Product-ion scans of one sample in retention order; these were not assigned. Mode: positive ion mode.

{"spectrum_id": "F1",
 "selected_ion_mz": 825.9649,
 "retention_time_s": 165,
 "ions": [[239.0822,10.8],[266.1346,10.2],[335.8976,9.0],[357.9069,10.0],[364.0265,12.2],[413.9228,8.8],[472.2104,9.2],[579.0775,8.8],[582.3027,10.8],[651.2795,9.2],[673.8829,9.6],[689.9755,10.2],[777.2618,8.8],[825.9598,100.0]]}

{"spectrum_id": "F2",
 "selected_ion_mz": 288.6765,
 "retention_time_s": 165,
 "ions": [[86.0968,4.6],[110.0523,6.9],[110.0697,25.8],[116.0686,100.0],[117.0773,6.7],[118.0702,5.3],[178.1335,7.2],[217.1453,6.4],[220.1215,4.0],[223.1577,12.0],[233.1443,5.3],[251.1489,64.5],[252.1451,5.2],[271.1561,6.1]]}

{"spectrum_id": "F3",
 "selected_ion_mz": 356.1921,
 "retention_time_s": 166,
 "ions": [[116.0662,4.3],[246.0558,9.5],[271.1361,19.4],[272.1466,7.0],[272.1652,9.1],[312.1590,9.1],[313.3045,7.3],[314.9552,5.8],[316.0661,8.1],[356.1880,100.0]]}

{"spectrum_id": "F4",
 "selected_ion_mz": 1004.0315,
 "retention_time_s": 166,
 "ions": [[265.0414,9.1],[267.1114,7.2],[403.1385,10.4],[446.0696,12.8],[514.8813,8.9],[725.0466,8.4],[726.8724,11.1],[758.2669,8.6],[800.7713,8.6],[918.9633,9.9],[943.9883,100.0],[944.9969,12.8],[945.9573,7.7],[945.9982,8.4]]}

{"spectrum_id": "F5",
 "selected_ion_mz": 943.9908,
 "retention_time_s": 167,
 "ions": [[239.1198,5.9],[245.1332,6.8],[268.1025,5.8],[278.0948,6.7],[301.0847,6.5],[319.2187,5.8],[332.1800,7.8],[390.9908,8.4],[469.0912,7.7],[586.8887,6.4],[730.3267,5.9],[857.2284,10.1],[860.4788,5.6],[943.9884,100.0]]}

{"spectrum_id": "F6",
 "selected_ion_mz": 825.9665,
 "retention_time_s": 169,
 "ions": [[162.0474,12.1],[212.9178,10.7],[245.9025,15.1],[263.0941,16.8],[265.8658,9.5],[326.9750,11.3],[335.0202,11.3],[337.8960,10.3],[378.8792,12.1],[467.9144,13.7],[471.9178,25.2],[538.1894,10.5],[579.1483,10.3],[825.9672,100.0]]}

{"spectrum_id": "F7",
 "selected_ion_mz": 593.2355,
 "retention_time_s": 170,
 "ions": [[169.1305,14.2],[186.0962,10.7],[195.0956,10.5],[244.1188,10.1],[246.1162,11.7],[258.1521,10.7],[267.1055,19.7],[315.1223,9.2],[326.0598,11.5],[336.1599,13.5],[343.0668,8.8],[551.8149,11.1],[591.3576,8.6],[593.2387,100.0]]}

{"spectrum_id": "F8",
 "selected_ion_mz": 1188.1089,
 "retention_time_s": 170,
 "ions": [[267.0759,8.1],[267.1089,93.2],[268.1161,16.2],[269.1295,4.4],[355.9744,4.3],[541.6935,4.9],[943.8462,5.4],[943.9938,100.0],[944.9944,15.3]]}

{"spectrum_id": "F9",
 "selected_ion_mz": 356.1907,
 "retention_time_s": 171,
 "ions": [[120.0639,100.0],[270.0106,64.1],[271.1531,82.8],[272.9361,64.1],[286.1115,67.2],[312.9219,64.1],[313.0594,93.8]]}

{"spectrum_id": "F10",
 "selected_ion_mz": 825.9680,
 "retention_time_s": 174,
 "ions": [[256.9131,12.4],[263.9114,24.3],[277.9927,10.5],[384.9660,11.1],[411.9455,14.3],[413.7277,14.0],[413.9979,12.7],[469.8899,13.2],[500.2928,12.1],[522.1090,13.2],[569.2352,14.3],[583.9279,10.8],[600.0590,10.8],[825.9714,100.0]]}

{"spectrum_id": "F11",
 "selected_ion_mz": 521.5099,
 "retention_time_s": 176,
 "ions": [[126.0556,31.6],[136.0618,26.6],[217.0875,28.2],[217.1352,27.7],[229.9155,26.6],[233.1201,45.8],[245.1311,42.4],[263.1468,65.5],[302.1190,28.2],[321.9403,25.4],[350.9639,33.3],[408.1882,100.0],[423.1844,27.7],[500.1866,29.4]]}

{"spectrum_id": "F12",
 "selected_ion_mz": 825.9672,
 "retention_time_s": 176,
 "ions": [[229.1504,15.4],[306.0519,18.4],[321.9268,25.4],[333.9457,26.8],[355.9110,18.8],[409.8242,19.5],[539.9124,22.1],[542.2213,15.4],[581.9397,22.4],[693.9374,27.2],[694.9917,15.4],[695.9409,18.0],[698.9315,20.6],[825.9597,100.0]]}

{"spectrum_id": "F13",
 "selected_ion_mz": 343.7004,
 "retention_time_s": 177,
 "ions": [[157.1116,14.6],[169.1112,50.5],[172.1018,14.1],[186.1340,21.7],[212.1513,11.6],[214.1207,21.9],[226.1092,11.1],[229.1529,100.0],[230.1675,24.1],[258.8504,14.6],[266.1585,10.6],[274.1530,11.8],[282.1422,12.0],[328.1012,10.1]]}

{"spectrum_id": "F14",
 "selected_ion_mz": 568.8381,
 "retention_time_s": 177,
 "ions": [[213.0859,4.1],[226.1173,14.9],[230.1126,100.0],[231.1144,7.9],[339.2005,7.2],[468.2446,8.7]]}

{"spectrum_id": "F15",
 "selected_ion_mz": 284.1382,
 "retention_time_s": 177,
 "ions": [[95.0851,13.2],[103.0687,16.5],[125.1005,17.3],[130.0634,27.7],[131.0655,19.8],[165.1606,11.7],[170.0608,9.4],[177.1643,27.7],[178.1704,8.6],[191.1710,13.2],[237.1063,8.6],[243.1152,16.7],[243.2211,14.0],[284.1356,100.0]]}

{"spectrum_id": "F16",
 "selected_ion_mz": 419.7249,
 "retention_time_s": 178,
 "ions": [[183.1461,4.7],[213.0847,9.7],[217.1336,10.5],[230.1122,100.0],[231.1133,7.7],[232.1168,4.8],[245.1286,8.3],[246.1309,5.3],[252.1361,4.3],[253.1341,4.1],[337.2216,6.1],[365.2154,18.5],[399.1940,5.1]]}

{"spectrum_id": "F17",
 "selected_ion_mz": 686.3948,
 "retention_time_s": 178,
 "ions": [[126.0414,6.7],[155.0790,9.6],[197.0964,9.4],[205.1199,10.0],[249.1064,6.0],[273.1342,6.6],[340.1512,7.2],[410.2447,6.1],[478.2130,7.8],[574.2977,6.4],[660.3495,6.6],[669.3688,10.1],[671.4248,6.5],[686.3978,100.0]]}

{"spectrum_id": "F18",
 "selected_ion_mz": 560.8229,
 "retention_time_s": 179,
 "ions": [[120.0768,31.6],[147.0917,27.1],[166.0896,37.3],[184.1568,28.7],[211.1432,33.6],[231.0871,27.1],[248.1229,75.3],[303.1913,27.1],[306.1126,27.9],[391.2317,32.0],[453.2427,55.5],[454.2430,55.1],[555.3115,100.0],[556.3122,30.8]]}

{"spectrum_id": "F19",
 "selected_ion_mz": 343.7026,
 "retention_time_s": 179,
 "ions": [[86.0986,8.4],[157.1076,6.5],[197.0938,6.2],[201.1339,4.4],[214.1254,23.1],[229.1155,7.2],[229.1514,100.0],[230.1548,18.9],[231.1476,5.0],[266.1620,4.1],[278.1604,5.5],[311.1925,10.7],[343.7018,4.0]]}

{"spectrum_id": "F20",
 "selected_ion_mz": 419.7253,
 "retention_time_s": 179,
 "ions": [[183.1463,8.1],[213.0874,10.3],[230.1113,100.0],[231.1133,15.7],[240.1739,6.4],[245.1259,7.2],[252.1359,6.7],[337.2196,9.5],[365.2181,15.1],[399.1997,5.7]]}

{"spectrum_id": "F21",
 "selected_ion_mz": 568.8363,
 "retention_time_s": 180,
 "ions": [[129.1083,6.6],[213.0801,6.7],[226.1116,8.0],[227.1189,10.9],[228.1779,6.3],[230.1118,100.0],[231.1115,12.3],[293.1736,6.5],[329.1747,6.4],[339.2009,12.7],[356.0895,7.3],[447.2033,5.8],[468.2574,11.4],[470.7113,6.2]]}

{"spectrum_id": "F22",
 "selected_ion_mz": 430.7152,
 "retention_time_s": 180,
 "ions": [[202.1045,15.1],[203.0898,15.6],[214.1304,15.8],[216.1210,38.0],[217.1308,68.2],[229.1486,15.1],[230.1083,30.6],[232.1155,17.0],[245.1283,100.0],[263.1356,17.8],[337.2179,15.3],[359.1937,15.8],[359.2179,14.6],[365.2130,13.8]]}

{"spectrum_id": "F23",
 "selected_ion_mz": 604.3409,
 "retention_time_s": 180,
 "ions": [[147.0767,12.4],[226.1193,26.0],[244.1246,9.5],[248.1208,31.5],[312.1784,8.3],[340.1607,24.9],[409.2360,8.5],[453.2415,14.1],[458.2652,8.9],[537.2983,9.6],[555.2379,8.8],[555.3091,100.0],[556.3203,30.3],[557.3198,12.4]]}

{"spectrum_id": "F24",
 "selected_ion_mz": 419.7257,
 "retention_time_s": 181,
 "ions": [[183.1318,6.4],[183.1487,17.7],[184.1431,5.8],[187.0884,6.7],[217.1277,8.2],[230.1116,100.0],[231.0609,6.1],[231.1134,6.9],[232.1215,9.3],[240.1667,6.4],[245.1278,13.4],[252.1290,10.0],[343.1957,5.7],[365.2199,20.7]]}

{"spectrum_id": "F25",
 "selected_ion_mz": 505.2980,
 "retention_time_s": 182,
 "ions": [[106.0191,19.9],[116.0631,21.4],[136.0744,15.0],[183.1570,15.0],[202.1290,17.3],[229.1499,100.0],[249.1361,20.3],[249.1581,21.8],[263.1294,21.4],[277.1636,25.6],[350.1773,14.7],[356.1508,13.5],[440.7910,14.7],[505.2929,50.4]]}

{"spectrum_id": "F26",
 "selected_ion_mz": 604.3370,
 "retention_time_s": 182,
 "ions": [[147.0753,17.8],[183.1485,7.1],[226.1151,16.8],[248.1259,29.0],[308.2014,8.6],[330.6744,8.1],[340.1574,26.5],[391.2313,8.8],[425.2524,8.8],[453.2416,22.0],[458.2518,7.2],[555.3146,100.0],[556.3184,43.1],[557.3299,6.8]]}

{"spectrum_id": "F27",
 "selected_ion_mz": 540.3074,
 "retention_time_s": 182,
 "ions": [[155.1104,9.5],[183.0933,9.8],[184.1044,10.5],[200.1398,75.6],[211.1426,13.8],[215.1364,100.0],[228.1362,15.4],[245.9303,8.9],[279.0571,9.4],[295.1850,8.9],[316.1861,19.6],[317.1861,9.5],[320.9204,10.9],[409.1801,9.4]]}

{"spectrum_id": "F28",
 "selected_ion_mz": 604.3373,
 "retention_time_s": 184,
 "ions": [[130.0469,14.7],[173.1255,16.7],[195.1168,15.0],[201.1273,16.2],[226.1189,25.0],[230.1142,13.9],[248.1213,42.6],[340.1720,14.0],[453.2351,23.2],[458.2647,17.5],[460.2585,13.1],[555.3043,100.0],[556.3149,13.7],[557.3107,20.9]]}

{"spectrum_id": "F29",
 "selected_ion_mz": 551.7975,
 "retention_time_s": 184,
 "ions": [[200.1351,80.1],[215.1370,26.9],[226.1245,35.2],[228.1312,100.0],[229.1440,26.9],[250.1132,76.9],[301.1823,35.6],[311.1364,30.1],[326.2126,75.9],[390.2028,26.9],[424.1774,28.2],[425.1756,27.3],[437.7391,31.0],[486.8692,26.9]]}

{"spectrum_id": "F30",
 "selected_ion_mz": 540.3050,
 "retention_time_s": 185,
 "ions": [[155.1168,16.0],[200.1368,58.6],[201.1280,11.3],[215.1388,100.0],[216.1333,11.3],[228.1318,59.0],[294.1731,10.8],[308.1901,11.4],[312.1873,11.7],[316.1919,20.6],[391.2299,10.2],[396.2264,11.9],[422.2422,16.1],[480.2818,11.3]]}

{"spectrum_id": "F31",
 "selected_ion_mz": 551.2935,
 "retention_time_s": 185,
 "ions": [[98.0573,18.6],[200.1195,18.2],[200.1396,100.0],[201.1408,19.2],[210.1406,19.2],[229.1405,23.6],[233.0958,16.7],[297.1548,23.0],[321.9283,25.8],[326.1995,40.6],[362.2622,20.4],[433.9538,16.7],[535.2806,29.2],[551.2943,22.3]]}

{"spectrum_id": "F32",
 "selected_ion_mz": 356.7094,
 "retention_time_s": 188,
 "ions": [[167.0997,7.0],[180.0710,7.0],[180.1128,6.9],[195.1167,8.5],[197.1022,10.3],[216.1198,12.4],[218.1367,8.3],[223.1220,6.2],[229.1519,100.0],[230.1552,14.8],[240.1478,28.4],[277.1284,6.0],[321.1498,7.4],[336.2116,6.7]]}

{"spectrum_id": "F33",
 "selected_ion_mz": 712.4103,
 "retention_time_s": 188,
 "ions": [[166.0991,12.5],[219.0697,6.0],[223.1101,8.6],[229.1517,13.7],[239.1362,5.4],[269.1166,6.6],[297.9070,5.3],[341.1721,5.6],[344.1896,7.6],[383.1188,5.7],[425.2238,7.9],[442.2103,6.3],[592.2672,6.7],[712.4106,100.0]]}

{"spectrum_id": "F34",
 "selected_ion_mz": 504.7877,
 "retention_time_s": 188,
 "ions": [[133.0544,24.9],[167.1169,16.9],[198.1239,25.7],[213.0833,17.6],[230.1091,100.0],[231.1211,17.6],[231.1654,18.4],[250.0778,16.5],[261.1542,17.2],[272.1555,22.6],[281.1462,21.5],[380.6738,27.6],[393.2296,23.4],[401.2137,23.8]]}

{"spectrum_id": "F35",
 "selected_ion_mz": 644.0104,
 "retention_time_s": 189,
 "ions": [[173.1184,31.9],[182.0999,29.2],[217.0810,28.9],[226.1154,27.7],[266.1277,29.6],[278.1518,39.2],[286.0868,29.2],[292.1294,27.3],[323.1650,38.8],[331.1624,60.8],[395.2257,53.5],[428.2125,100.0],[576.2769,31.2],[644.0170,76.6]]}

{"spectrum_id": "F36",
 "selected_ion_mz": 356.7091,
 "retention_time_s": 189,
 "ions": [[181.0822,13.0],[183.1262,27.1],[202.1044,18.9],[206.0891,16.6],[211.0733,18.4],[212.1449,12.8],[216.1216,13.0],[229.1070,16.1],[229.1520,100.0],[230.1538,63.7],[240.1415,76.5],[321.2422,13.3],[336.2112,19.9],[337.1765,14.3]]}

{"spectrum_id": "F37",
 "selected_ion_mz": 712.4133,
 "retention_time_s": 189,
 "ions": [[116.0900,17.6],[176.1237,16.2],[180.0827,17.3],[180.1143,13.5],[192.1353,20.3],[215.1343,14.3],[230.1191,16.8],[295.1617,13.5],[404.1824,15.9],[567.2540,19.2],[594.1234,20.6],[701.8275,19.8],[703.3047,15.7],[712.4169,100.0]]}

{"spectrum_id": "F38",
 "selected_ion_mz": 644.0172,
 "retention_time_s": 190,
 "ions": [[120.0758,17.4],[235.1112,16.5],[251.1210,17.9],[252.1288,19.0],[266.1167,21.6],[278.1496,18.2],[296.1630,19.0],[314.1398,25.2],[341.1839,21.0],[341.2472,18.5],[360.1852,19.0],[428.2093,100.0],[641.4103,19.0],[644.0102,59.1]]}

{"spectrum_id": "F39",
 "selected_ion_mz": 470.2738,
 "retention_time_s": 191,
 "ions": [[120.0751,67.0],[126.0567,63.8],[175.1048,67.0],[197.1014,75.5],[212.1163,57.5],[216.1416,66.0],[217.1338,76.6],[271.0809,72.4],[276.1734,70.2],[314.9603,59.6],[342.1652,80.9],[358.1658,61.7],[368.0004,59.6],[376.2148,100.0]]}

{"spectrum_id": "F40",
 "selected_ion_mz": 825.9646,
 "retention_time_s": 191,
 "ions": [[229.1581,64.1],[236.9636,64.1],[238.1124,60.3],[245.8916,100.0],[256.9575,65.4],[259.9457,62.8],[367.2245,61.6],[428.1840,56.4],[441.2534,56.4],[528.2794,84.6],[559.9378,84.6],[581.9255,65.4],[760.3799,75.7],[824.3741,64.1]]}

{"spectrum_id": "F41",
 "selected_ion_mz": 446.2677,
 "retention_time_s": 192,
 "ions": [[86.0906,13.3],[116.0678,9.9],[167.1101,10.5],[211.1515,12.6],[226.1181,18.5],[227.0620,10.1],[229.1294,11.2],[229.1548,36.8],[243.1197,10.3],[247.0310,14.3],[260.1136,10.9],[326.2055,100.0],[327.2066,19.6],[381.2255,11.4]]}

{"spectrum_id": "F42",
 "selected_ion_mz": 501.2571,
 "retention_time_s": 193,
 "ions": [[155.0783,4.3],[173.1299,4.8],[183.1466,10.1],[213.0806,7.4],[217.1378,4.4],[230.1124,100.0],[231.1130,9.2],[233.1299,5.8],[252.1364,5.7],[387.2050,4.7],[399.2081,6.6],[408.1819,4.2]]}

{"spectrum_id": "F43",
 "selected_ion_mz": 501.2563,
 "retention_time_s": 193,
 "ions": [[213.0827,5.7],[230.0706,4.8],[230.1120,100.0],[231.1118,11.1],[240.1691,6.6],[337.2231,5.8]]}

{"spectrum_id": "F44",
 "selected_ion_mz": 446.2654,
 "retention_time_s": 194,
 "ions": [[101.0735,24.9],[116.0696,18.7],[211.1372,16.0],[226.1141,21.4],[229.1534,100.0],[245.0931,16.7],[259.0419,21.8],[269.1143,16.0],[326.2031,92.6],[335.1821,16.0],[340.1703,37.0],[356.1336,21.8],[357.1255,21.8],[409.2288,19.8]]}

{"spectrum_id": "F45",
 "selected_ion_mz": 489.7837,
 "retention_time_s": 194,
 "ions": [[115.0863,14.0],[156.0650,11.3],[173.1274,23.2],[201.1237,11.4],[226.1237,14.7],[229.1510,35.0],[230.1572,13.7],[243.1111,14.1],[323.1354,18.7],[326.2038,100.0],[327.2065,19.5],[340.1568,39.8],[408.2234,14.9],[453.2570,17.1]]}

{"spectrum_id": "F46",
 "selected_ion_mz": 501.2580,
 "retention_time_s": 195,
 "ions": [[173.1277,7.7],[183.1466,4.5],[213.0915,8.6],[217.1323,4.7],[229.1462,4.4],[230.1120,100.0],[231.1119,7.8],[233.1241,7.8],[252.1384,5.7],[261.1280,11.7],[269.1600,5.4],[301.1901,4.3],[337.2150,10.3],[340.1616,7.4]]}

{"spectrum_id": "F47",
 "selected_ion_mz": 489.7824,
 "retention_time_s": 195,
 "ions": [[166.0924,9.4],[173.1245,31.8],[195.1050,10.4],[201.1228,8.9],[226.1180,10.3],[229.1096,9.3],[229.1500,63.3],[243.1034,12.8],[296.1636,9.7],[326.2060,100.0],[327.2141,29.0],[340.1513,24.0],[453.2388,19.1],[454.2555,10.7]]}

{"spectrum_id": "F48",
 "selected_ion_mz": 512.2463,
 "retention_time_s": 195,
 "ions": [[120.0796,24.8],[136.0662,16.6],[173.1260,65.3],[201.1235,100.0],[205.1006,20.9],[213.0898,37.1],[312.1331,18.1],[330.1860,19.6],[337.2290,18.4],[430.7335,18.7],[431.1719,20.6],[436.2083,16.9],[437.7143,19.3],[502.2545,19.9]]}

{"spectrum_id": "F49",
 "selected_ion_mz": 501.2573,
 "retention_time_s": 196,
 "ions": [[86.1000,5.8],[155.0849,5.3],[173.1248,8.4],[201.1180,6.4],[215.1389,19.5],[227.1208,4.5],[230.1134,100.0],[231.1139,20.9],[244.1694,5.5],[302.1494,4.5],[326.2030,5.8],[337.2234,9.4],[348.1882,7.1],[399.1865,4.6]]}

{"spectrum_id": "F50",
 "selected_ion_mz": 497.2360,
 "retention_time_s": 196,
 "ions": [[97.0679,6.7],[116.0699,100.0],[136.0735,21.9],[185.0617,7.2],[230.0836,9.5],[233.1280,7.5],[243.1019,7.2],[247.0973,15.1],[269.1041,7.2],[298.1826,7.7],[349.1726,7.9],[358.1411,16.1],[365.2086,6.8],[376.2007,7.9]]}

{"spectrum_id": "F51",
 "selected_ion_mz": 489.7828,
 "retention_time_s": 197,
 "ions": [[126.0534,13.6],[173.1294,18.4],[201.1233,10.4],[226.0820,9.7],[226.1174,24.4],[229.1523,43.3],[232.0993,9.9],[294.1430,11.5],[323.1359,9.7],[326.2040,100.0],[328.2143,11.5],[340.1582,30.5],[453.2378,18.1],[454.2449,11.2]]}

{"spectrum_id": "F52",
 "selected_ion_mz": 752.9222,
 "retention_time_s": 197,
 "ions": [[215.1378,98.9],[216.1412,12.4],[226.1176,30.6],[244.1312,11.5],[312.1628,13.3],[323.1313,12.2],[340.1583,31.2],[410.2458,9.7],[426.2379,10.1],[453.2444,34.0],[537.3017,22.7],[638.3446,14.4],[653.3606,100.0],[654.3590,41.0]]}

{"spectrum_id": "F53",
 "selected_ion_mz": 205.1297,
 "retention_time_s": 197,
 "ions": [[176.0071,9.8],[178.1230,15.7],[205.1259,100.0]]}

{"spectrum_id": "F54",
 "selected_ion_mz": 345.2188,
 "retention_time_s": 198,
 "ions": [[110.0687,15.8],[116.0672,12.7],[173.1275,7.1],[178.1313,11.3],[223.1539,17.7],[229.1522,100.0],[230.0169,6.1],[230.1546,8.7],[234.1293,9.7],[237.0834,7.6],[251.1503,48.8],[252.1473,7.9],[280.1823,6.3],[329.1860,8.0]]}

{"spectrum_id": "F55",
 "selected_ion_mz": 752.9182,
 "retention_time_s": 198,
 "ions": [[199.1064,12.7],[215.1369,64.7],[216.1445,16.3],[226.1013,17.1],[316.1632,15.1],[340.1629,41.5],[410.2440,13.2],[425.2535,17.8],[426.2714,12.3],[453.2480,28.0],[636.3386,12.5],[653.3586,100.0],[654.3837,28.7],[655.3631,12.4]]}

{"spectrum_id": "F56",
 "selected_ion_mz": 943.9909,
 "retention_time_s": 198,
 "ions": [[140.0675,13.1],[173.1249,7.0],[234.1240,11.2],[264.9737,6.9],[374.1320,7.5],[394.2495,7.5],[448.2184,7.2],[472.2249,6.7],[530.7217,8.0],[579.2831,7.2],[670.8652,7.3],[717.3535,6.7],[866.3765,6.7],[943.9996,100.0]]}

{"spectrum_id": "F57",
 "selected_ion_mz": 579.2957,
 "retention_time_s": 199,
 "ions": [[167.0753,4.4],[169.0935,4.2],[185.0896,6.2],[212.1019,12.5],[229.1521,100.0],[230.1560,10.1],[256.1232,4.8],[316.1471,4.5],[343.1979,5.9],[419.1967,4.2],[440.2505,10.5]]}

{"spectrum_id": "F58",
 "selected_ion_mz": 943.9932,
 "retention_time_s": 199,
 "ions": [[255.8620,9.6],[316.1594,9.8],[341.1702,10.3],[365.1398,11.5],[395.2130,8.4],[442.2617,10.5],[464.1311,10.3],[571.2353,11.5],[616.2698,9.8],[645.7924,8.8],[851.4111,10.1],[852.4185,12.2],[887.3649,10.5],[943.9951,100.0]]}

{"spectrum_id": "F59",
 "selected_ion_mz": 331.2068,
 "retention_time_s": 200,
 "ions": [[149.0563,9.4],[209.1174,6.1],[211.0567,5.5],[239.2398,11.4],[272.1034,5.1],[329.2028,11.4],[331.2094,100.0]]}

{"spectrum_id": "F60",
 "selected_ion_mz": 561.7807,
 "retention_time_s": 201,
 "ions": [[116.0676,15.8],[136.0726,41.4],[137.0796,17.4],[172.1490,16.9],[214.0993,15.8],[214.1235,16.4],[217.1327,56.0],[227.0896,18.2],[230.1127,35.9],[235.1433,100.0],[263.1419,69.9],[337.2307,18.2],[349.6741,17.2],[360.1895,21.1]]}

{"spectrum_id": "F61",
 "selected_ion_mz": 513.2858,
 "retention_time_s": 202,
 "ions": [[171.1465,18.6],[181.1057,4.5],[199.1415,10.4],[217.1266,4.9],[227.0982,5.1],[245.1121,100.0],[246.1206,10.0],[247.1232,4.9],[342.1796,11.3],[358.2044,8.3],[414.7191,4.9],[455.2713,4.3]]}

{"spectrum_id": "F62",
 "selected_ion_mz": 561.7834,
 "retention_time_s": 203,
 "ions": [[213.0870,47.6],[230.1162,88.1],[235.1376,100.0],[254.9253,35.7],[261.1196,36.3],[262.1132,36.3],[263.1422,72.0],[264.1435,41.1],[294.1310,40.5],[337.1812,39.9],[360.2053,35.7],[393.1986,45.2],[394.2501,39.3],[501.2775,48.8]]}

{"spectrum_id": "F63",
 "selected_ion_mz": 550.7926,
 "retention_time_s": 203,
 "ions": [[136.0749,6.6],[183.1433,5.5],[217.1355,8.1],[230.1111,100.0],[231.1108,13.4],[235.1313,11.8],[245.1245,8.6],[253.1272,4.8],[263.1378,9.0],[302.1481,4.8],[337.2258,14.2],[365.2259,6.7],[366.2205,8.8],[399.1884,5.5]]}

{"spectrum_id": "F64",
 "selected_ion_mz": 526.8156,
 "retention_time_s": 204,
 "ions": [[167.0840,21.2],[229.1472,100.0],[230.1630,23.5],[239.1473,22.8],[249.1326,19.3],[293.1309,23.5],[302.1458,18.9],[305.0864,21.6],[398.2170,17.8],[411.2488,17.8],[422.2554,18.2],[442.2371,18.9],[453.1707,19.3],[506.3235,18.9]]}

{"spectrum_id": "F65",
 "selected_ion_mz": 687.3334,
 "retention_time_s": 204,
 "ions": [[118.0880,35.5],[157.0908,23.7],[208.0923,16.8],[229.1541,100.0],[254.1438,15.8],[278.1198,18.8],[294.1284,16.4],[304.1522,22.7],[323.1665,16.4],[387.1969,18.4],[401.1788,19.1],[665.2940,17.4],[678.8185,20.1],[685.3840,33.5]]}

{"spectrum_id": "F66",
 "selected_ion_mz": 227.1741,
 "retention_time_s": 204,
 "ions": [[86.0977,6.8],[115.0893,1.7],[154.1615,6.7],[163.1027,10.6],[167.0593,4.3],[182.1485,11.5],[188.9743,7.5],[191.1819,10.7],[209.1149,6.1],[227.1715,100.0]]}

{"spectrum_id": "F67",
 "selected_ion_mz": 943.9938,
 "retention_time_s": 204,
 "ions": [[173.1201,9.7],[217.0745,9.1],[284.1082,8.5],[295.0945,13.9],[330.1711,7.0],[341.1382,7.0],[341.1738,6.6],[370.1750,6.9],[394.1146,6.5],[407.9599,6.7],[603.3003,7.9],[617.3555,6.9],[684.3014,7.5],[943.9913,100.0]]}

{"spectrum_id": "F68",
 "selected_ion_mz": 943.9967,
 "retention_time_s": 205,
 "ions": [[195.1111,10.4],[303.0550,10.1],[343.1978,6.7],[352.1380,7.6],[443.1195,6.7],[525.9768,8.6],[565.2202,6.8],[588.1968,6.0],[621.2913,6.5],[653.3692,7.0],[719.2966,6.2],[748.1695,6.2],[759.3851,7.2],[943.9896,100.0]]}

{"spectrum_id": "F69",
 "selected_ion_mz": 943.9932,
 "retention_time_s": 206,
 "ions": [[155.0779,14.1],[234.1072,8.7],[252.1343,17.0],[296.1842,6.9],[326.2079,9.2],[391.1912,12.5],[446.2008,9.4],[474.1991,8.2],[527.3111,8.3],[675.3618,6.9],[776.9135,14.9],[868.4930,8.0],[911.5316,7.3],[943.9894,100.0]]}

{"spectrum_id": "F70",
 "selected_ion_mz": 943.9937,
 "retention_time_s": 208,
 "ions": [[200.1373,8.5],[240.1658,7.3],[252.1335,6.9],[283.1445,8.6],[340.0623,6.9],[363.1930,6.1],[530.7755,11.2],[573.3267,6.2],[583.3128,5.9],[616.7509,9.6],[773.2424,6.8],[778.9559,7.1],[850.4500,7.9],[943.9977,100.0]]}

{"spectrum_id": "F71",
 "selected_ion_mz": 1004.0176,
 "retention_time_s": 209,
 "ions": [[135.0533,13.4],[185.0903,8.2],[201.0278,8.3],[394.1838,7.8],[408.2199,6.2],[494.1205,8.3],[562.1500,7.1],[597.2274,5.6],[717.9963,8.2],[943.9203,7.1],[943.9925,100.0],[944.9712,14.3],[945.9556,5.8],[967.0975,9.4]]}

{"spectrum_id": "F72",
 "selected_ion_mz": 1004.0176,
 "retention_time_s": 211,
 "ions": [[245.1141,14.3],[321.9405,12.3],[345.1706,12.6],[399.0293,21.6],[433.9703,17.8],[497.6775,14.0],[521.2569,14.3],[580.2499,16.1],[603.2131,12.9],[676.0983,12.9],[943.9089,16.4],[943.9849,100.0],[944.7839,14.6],[944.9700,21.4]]}

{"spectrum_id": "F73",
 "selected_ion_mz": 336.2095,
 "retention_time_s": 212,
 "ions": [[86.0970,44.2],[120.0806,92.5],[126.0565,11.9],[132.1028,100.0],[171.1483,25.9],[191.0775,12.4],[195.1089,36.3],[199.1426,37.0],[200.1460,14.8],[217.1255,24.5],[245.1385,12.4],[296.1924,17.5],[314.1845,25.7],[324.1805,13.5]]}

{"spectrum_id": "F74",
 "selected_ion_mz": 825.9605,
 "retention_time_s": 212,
 "ions": [[185.0903,48.5],[245.8904,88.0],[249.0927,35.9],[292.1026,38.9],[300.1888,32.9],[335.8988,33.5],[347.9345,39.5],[469.9059,28.8],[543.9733,28.8],[574.3418,37.1],[693.9432,37.7],[695.9484,38.9],[822.4321,34.1],[823.4456,100.0]]}

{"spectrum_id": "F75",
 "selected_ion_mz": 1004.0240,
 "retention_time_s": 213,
 "ions": [[132.9825,14.3],[323.1299,10.7],[368.1769,15.8],[470.2634,10.7],[491.9691,14.0],[547.2859,14.0],[550.2742,11.7],[608.5787,11.5],[636.2969,20.2],[693.3762,14.0],[755.0346,17.6],[863.6680,13.0],[943.9896,100.0],[945.0117,29.6]]}

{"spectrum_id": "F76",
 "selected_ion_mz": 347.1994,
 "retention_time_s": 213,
 "ions": [[171.1463,91.2],[172.1433,43.1],[188.0670,49.2],[189.0738,20.4],[199.1412,100.0],[217.1338,53.6],[223.0412,28.7],[227.9905,28.2],[235.1049,38.7],[244.0398,6.1],[285.1117,33.2],[327.0438,6.1],[336.1483,22.1]]}

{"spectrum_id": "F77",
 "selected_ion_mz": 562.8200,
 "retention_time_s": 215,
 "ions": [[118.0856,22.7],[171.1472,27.1],[199.1048,13.6],[199.1421,58.3],[200.1469,11.4],[217.1324,9.9],[227.0995,19.7],[229.1188,12.8],[342.1753,18.0],[344.1799,100.0],[455.2638,11.4],[472.2379,11.9],[472.2894,16.6],[555.3252,12.6]]}

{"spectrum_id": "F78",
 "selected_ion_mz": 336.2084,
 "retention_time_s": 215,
 "ions": [[86.0958,20.5],[120.0795,100.0],[121.0794,12.4],[132.1013,32.1],[167.1110,12.4],[169.1353,11.7],[171.1477,21.6],[172.1456,18.0],[195.1177,25.6],[199.1422,24.1],[244.0851,12.0],[294.1737,13.8],[314.1723,13.2],[315.1893,23.1]]}

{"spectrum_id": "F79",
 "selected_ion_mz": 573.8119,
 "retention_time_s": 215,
 "ions": [[171.1482,69.0],[182.1096,23.5],[199.1427,100.0],[229.1105,33.3],[245.1405,34.1],[314.1840,23.1],[329.1523,26.3],[334.1360,23.5],[366.1682,23.1],[414.2476,23.9],[464.2267,32.2],[474.7513,40.0],[480.2378,29.8],[511.2322,24.3]]}

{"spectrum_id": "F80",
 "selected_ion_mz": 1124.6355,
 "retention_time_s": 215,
 "ions": [[245.1205,17.0],[342.1880,16.4],[427.2771,24.0],[455.2521,22.0],[472.2879,23.7],[473.2912,15.9],[486.2641,19.2],[555.3292,30.6],[583.3149,44.4],[584.3265,17.6],[781.4619,29.1],[926.4891,56.3],[927.4978,37.4],[1124.6316,100.0]]}

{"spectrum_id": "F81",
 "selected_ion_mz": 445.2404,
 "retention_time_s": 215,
 "ions": [[136.0757,24.9],[137.0795,28.2],[217.1230,23.4],[229.1521,100.0],[235.1470,96.3],[245.1247,59.0],[246.1036,25.3],[254.1535,23.1],[263.1382,72.2],[264.1339,31.9],[305.1508,19.8],[379.6853,27.5],[384.2343,28.2],[399.1986,20.1]]}

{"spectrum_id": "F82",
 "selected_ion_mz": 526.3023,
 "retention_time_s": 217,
 "ions": [[171.0934,19.0],[183.0765,12.6],[211.1253,15.2],[215.1402,21.9],[220.1411,14.1],[227.1579,14.1],[278.1388,12.9],[312.1714,30.9],[313.1717,17.0],[338.1069,18.0],[395.2348,53.0],[443.9073,12.3],[500.9916,18.5],[526.3009,100.0]]}

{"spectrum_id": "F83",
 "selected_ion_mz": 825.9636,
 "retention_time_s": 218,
 "ions": [[120.0796,19.8],[215.1372,16.3],[219.1251,19.8],[259.9723,16.0],[263.9154,27.8],[292.1393,16.0],[328.9685,20.2],[343.1453,19.0],[379.9048,16.7],[513.2844,17.9],[581.9413,21.7],[693.9304,24.0],[741.8672,23.2],[825.9597,100.0]]}

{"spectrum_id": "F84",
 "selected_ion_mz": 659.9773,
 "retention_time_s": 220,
 "ions": [[120.0811,9.2],[180.1152,9.1],[208.1125,14.0],[214.1134,9.2],[230.1533,10.8],[245.1104,100.0],[302.1715,8.9],[369.2329,15.3],[373.1628,10.4],[397.2537,12.5],[443.1305,9.6],[475.1478,12.5],[496.2946,14.7],[539.3083,9.4]]}

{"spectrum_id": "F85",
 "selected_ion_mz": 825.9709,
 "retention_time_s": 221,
 "ions": [[240.0968,23.9],[254.1432,25.5],[269.1312,23.1],[291.8987,21.2],[310.0886,21.2],[320.8919,20.0],[330.1152,25.1],[339.8872,41.6],[509.0592,19.2],[581.9411,20.0],[589.2283,23.5],[693.9282,20.8],[772.5858,25.5],[825.9735,100.0]]}

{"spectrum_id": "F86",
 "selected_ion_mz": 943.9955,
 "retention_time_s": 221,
 "ions": [[229.1515,17.2],[235.1208,10.9],[246.9406,12.1],[324.1767,10.7],[362.1861,16.2],[375.9623,11.8],[387.0963,14.4],[493.2304,14.1],[802.3677,13.5],[825.3242,13.0],[826.4896,10.2],[849.8282,10.7],[910.8080,10.4],[943.9972,100.0]]}

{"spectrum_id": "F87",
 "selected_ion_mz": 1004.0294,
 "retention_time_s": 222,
 "ions": [[155.0742,15.4],[217.1207,12.7],[347.1680,20.3],[423.1457,13.8],[461.8868,10.0],[482.2477,11.1],[612.0317,12.2],[626.9020,21.4],[822.4108,13.5],[866.5034,13.0],[943.9881,100.0],[944.9880,15.2],[949.6745,10.8],[972.5588,11.4]]}

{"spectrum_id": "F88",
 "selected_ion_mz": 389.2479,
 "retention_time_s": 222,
 "ions": [[163.0670,100.0],[249.1403,47.8],[355.1630,93.4]]}

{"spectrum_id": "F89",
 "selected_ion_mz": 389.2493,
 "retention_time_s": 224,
 "ions": [[114.0537,11.3],[129.0529,13.8],[141.0977,8.3],[164.9320,9.3],[209.1187,6.8],[229.1544,8.1],[241.1723,6.2],[330.1395,4.5],[389.2486,100.0]]}

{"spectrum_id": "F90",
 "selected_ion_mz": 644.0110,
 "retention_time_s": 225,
 "ions": [[116.0659,15.0],[229.1469,12.9],[245.1281,12.2],[257.1551,8.1],[259.7749,8.1],[313.1442,16.5],[337.1839,10.2],[390.2250,8.9],[409.0188,8.9],[432.9855,8.9],[568.2824,8.1],[594.3669,8.1],[618.2513,11.7],[644.0110,100.0]]}

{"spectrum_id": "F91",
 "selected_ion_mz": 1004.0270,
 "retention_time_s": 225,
 "ions": [[201.1228,15.7],[244.1242,12.4],[245.1251,11.9],[245.1402,11.1],[264.1461,13.1],[337.2435,13.4],[383.2217,22.5],[493.3035,12.1],[520.5460,12.1],[534.2292,13.6],[640.2294,12.6],[730.7385,12.9],[943.9973,100.0],[944.9922,17.7]]}

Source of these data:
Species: Staphylococcus aureus
Mass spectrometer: maXis
Preparation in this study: Extraction with 50/50 ethyl acetate/methanol, cleanup on Oasis HLB SPE cartridges (30 mg), LC-MS/MS on a maXis instrument.
Material: bacterial isolate extract
Clinical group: atopic dermatitis
Extract: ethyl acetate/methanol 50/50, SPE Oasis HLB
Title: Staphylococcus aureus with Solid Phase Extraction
